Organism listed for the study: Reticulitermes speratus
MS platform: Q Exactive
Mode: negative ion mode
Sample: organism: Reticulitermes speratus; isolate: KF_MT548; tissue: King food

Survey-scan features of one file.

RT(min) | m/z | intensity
45.72 | 593.7647 | 1.0e4
45.72 | 505.8062 | 9.2e3
45.72 | 547.7336 | 8.9e3
45.85 | 501.8495 | 8.1e3
45.87 | 546.8416 | 1.0e4
45.97 | 490.8184 | 2.9e4
46.00 | 424.9893 | 6.4e4
46.00 | 328.9054 | 1.0e4
46.00 | 588.7673 | 9.2e3
46.03 | 591.7672 | 1.2e4
46.03 | 260.9174 | 1.1e4
46.03 | 689.7212 | 9.7e3
46.03 | 519.8586 | 8.2e3
46.07 | 529.8062 | 8.3e4
46.07 | 595.7575 | 8.0e4
46.07 | 537.7955 | 7.7e4
46.07 | 463.7709 | 7.3e4
46.07 | 549.7518 | 7.0e4
46.07 | 535.7959 | 7.0e4
46.07 | 533.7782 | 6.6e4
46.07 | 621.7341 | 6.1e4
46.07 | 660.7145 | 6.1e4
46.07 | 515.7906 | 6.0e4
46.07 | 483.8363 | 5.9e4
46.07 | 652.7391 | 5.8e4
46.07 | 479.7451 | 5.7e4
46.07 | 348.8613 | 5.7e4
46.07 | 543.7848 | 5.4e4
46.07 | 525.8113 | 5.2e4
46.07 | 504.7822 | 5.2e4
46.07 | 656.7186 | 5.0e4
46.07 | 637.7085 | 4.9e4
46.07 | 390.8725 | 4.9e4
46.07 | 571.8897 | 4.7e4
46.07 | 582.7509 | 4.3e4
46.07 | 514.8398 | 4.3e4
46.07 | 551.8476 | 4.3e4
46.07 | 551.7511 | 4.1e4
46.07 | 362.8775 | 3.9e4
46.07 | 395.7826 | 3.7e4
46.07 | 668.7118 | 3.6e4
46.07 | 654.7309 | 3.6e4
46.07 | 663.7458 | 3.4e4
46.07 | 366.9075 | 3.4e4
46.07 | 566.7767 | 3.3e4
46.07 | 637.8051 | 3.3e4
46.07 | 420.8431 | 3.3e4
46.07 | 650.7390 | 3.2e4
46.07 | 617.7401 | 3.0e4
46.07 | 441.7891 | 3.0e4
46.07 | 601.7656 | 2.9e4
46.07 | 636.7641 | 2.9e4
46.07 | 436.8174 | 2.8e4
46.07 | 239.9502 | 2.6e4
46.07 | 416.8490 | 2.6e4
46.07 | 605.7834 | 2.5e4
46.07 | 432.8230 | 2.4e4
46.07 | 603.7852 | 2.4e4
46.07 | 691.7419 | 2.3e4
46.07 | 621.7585 | 2.3e4
46.07 | 547.7335 | 2.2e4
46.07 | 504.7644 | 2.2e4
46.07 | 670.7087 | 2.2e4
46.07 | 720.7249 | 2.1e4
46.07 | 633.7142 | 2.0e4
46.07 | 580.7550 | 2.0e4
46.07 | 504.8050 | 2.0e4
46.07 | 463.7941 | 1.9e4
46.07 | 679.7194 | 1.9e4
46.07 | 281.9514 | 1.9e4
46.07 | 531.7595 | 1.9e4
46.07 | 593.7634 | 1.8e4
46.07 | 581.7532 | 1.8e4
46.07 | 512.8404 | 1.8e4
46.07 | 619.7593 | 1.7e4
46.07 | 425.8446 | 1.6e4
46.07 | 494.7960 | 1.6e4
46.07 | 409.8704 | 1.6e4
46.07 | 535.7768 | 1.5e4
46.07 | 413.7936 | 1.5e4
46.07 | 666.7136 | 1.4e4
46.07 | 384.8840 | 1.4e4
46.07 | 707.7156 | 1.4e4
46.07 | 409.1483 | 1.4e4
46.07 | 634.7653 | 1.4e4
46.07 | 605.7596 | 1.4e4
46.07 | 564.7811 | 1.4e4
46.07 | 257.9204 | 1.3e4
46.07 | 495.7941 | 1.3e4
46.07 | 435.8964 | 1.3e4
46.07 | 619.7373 | 1.1e4
46.07 | 276.8914 | 1.1e4
46.07 | 341.8822 | 1.0e4
46.07 | 551.8262 | 1.0e4
46.07 | 431.9993 | 9.8e3
46.07 | 450.8683 | 9.6e3
46.07 | 409.9584 | 9.4e3
46.07 | 493.7966 | 9.3e3
46.07 | 388.8793 | 9.2e3
46.07 | 761.6038 | 8.9e3
46.07 | 233.1489 | 8.9e3
46.07 | 453.8340 | 8.8e3
46.07 | 572.7927 | 8.6e3
46.07 | 396.8924 | 8.5e3
46.07 | 371.0067 | 8.4e3
46.14 | 726.7319 | 1.1e4
46.22 | 310.9290 | 8.0e3
46.24 | 710.7576 | 8.3e3
46.39 | 820.7225 | 1.0e4
46.39 | 685.7625 | 1.0e4
46.39 | 335.8931 | 8.2e3
46.45 | 557.8372 | 7.8e4
46.45 | 584.7500 | 2.1e4
46.45 | 555.8420 | 1.8e4
46.45 | 467.7884 | 1.5e4
46.45 | 761.6030 | 9.7e3
46.48 | 498.7888 | 4.7e4
46.64 | 539.7909 | 8.2e4
46.64 | 553.8431 | 5.7e4
46.64 | 465.7889 | 2.9e4
46.64 | 467.7886 | 2.6e4
46.64 | 535.7961 | 2.3e4
46.73 | 390.8833 | 8.4e3
46.76 | 356.8406 | 1.8e4
46.76 | 658.7439 | 1.4e4
46.76 | 334.9574 | 8.5e3
46.78 | 804.7483 | 7.9e3
46.83 | 539.7908 | 6.0e4
46.83 | 511.7952 | 5.6e4
46.83 | 352.8555 | 4.1e4
46.83 | 553.8429 | 4.0e4
46.83 | 465.7893 | 2.3e4
46.83 | 463.7709 | 2.2e4
46.83 | 555.8418 | 2.2e4
46.83 | 637.7090 | 2.0e4
46.83 | 507.8021 | 1.5e4
46.83 | 595.7587 | 1.3e4
46.83 | 537.7947 | 1.1e4
46.91 | 626.7951 | 8.9e3
47.02 | 726.7319 | 8.4e3
47.05 | 383.8605 | 8.5e3
47.20 | 553.7460 | 7.4e4
47.20 | 352.8556 | 5.5e4
47.20 | 584.7498 | 4.9e4
47.20 | 465.7894 | 4.4e4
47.20 | 496.7930 | 4.2e4
47.20 | 537.7719 | 4.1e4
47.20 | 497.7907 | 3.6e4
47.20 | 467.7887 | 3.4e4
47.20 | 637.7087 | 3.3e4
47.20 | 529.8058 | 3.1e4
47.20 | 568.7760 | 3.1e4
47.20 | 607.7789 | 3.0e4
47.20 | 621.7340 | 3.0e4
47.20 | 623.7534 | 3.0e4
47.20 | 479.7455 | 2.9e4
47.20 | 463.7711 | 2.8e4
47.20 | 595.7577 | 2.7e4
47.20 | 509.8017 | 2.5e4
47.20 | 533.7781 | 2.5e4
47.20 | 483.8359 | 2.5e4
47.20 | 515.7899 | 2.4e4
47.20 | 543.7851 | 2.3e4
47.20 | 537.7959 | 2.2e4
47.20 | 348.8613 | 2.2e4
47.20 | 549.7513 | 2.1e4
47.20 | 390.8726 | 2.1e4
47.20 | 656.7192 | 2.0e4
47.20 | 571.8897 | 1.9e4
47.20 | 551.8478 | 1.6e4
47.20 | 586.7458 | 1.4e4
47.20 | 551.7502 | 1.3e4
47.20 | 705.6953 | 1.2e4
47.20 | 504.7822 | 1.2e4
47.20 | 617.7394 | 1.0e4
47.20 | 570.7716 | 9.4e3
47.20 | 531.7592 | 9.0e3
47.24 | 652.7375 | 1.3e4
47.24 | 485.8764 | 8.1e3
47.24 | 836.6965 | 8.1e3
47.54 | 592.7529 | 9.7e3
47.54 | 453.9668 | 8.3e3
47.59 | 623.7528 | 7.5e4
47.59 | 497.7906 | 7.2e4
47.59 | 352.8552 | 7.0e4
47.59 | 507.8000 | 6.1e4
47.59 | 584.7498 | 6.1e4
47.59 | 607.7790 | 5.8e4
47.59 | 509.8002 | 5.6e4
47.59 | 537.7958 | 5.4e4
47.59 | 568.7758 | 5.2e4
47.59 | 535.7951 | 5.1e4
47.59 | 537.7723 | 4.8e4
47.59 | 533.7781 | 4.6e4
47.59 | 595.7573 | 4.6e4
47.59 | 621.7341 | 4.3e4
47.59 | 549.7518 | 4.0e4
47.59 | 551.8475 | 3.6e4
47.59 | 652.7384 | 3.6e4
47.59 | 515.7907 | 3.3e4
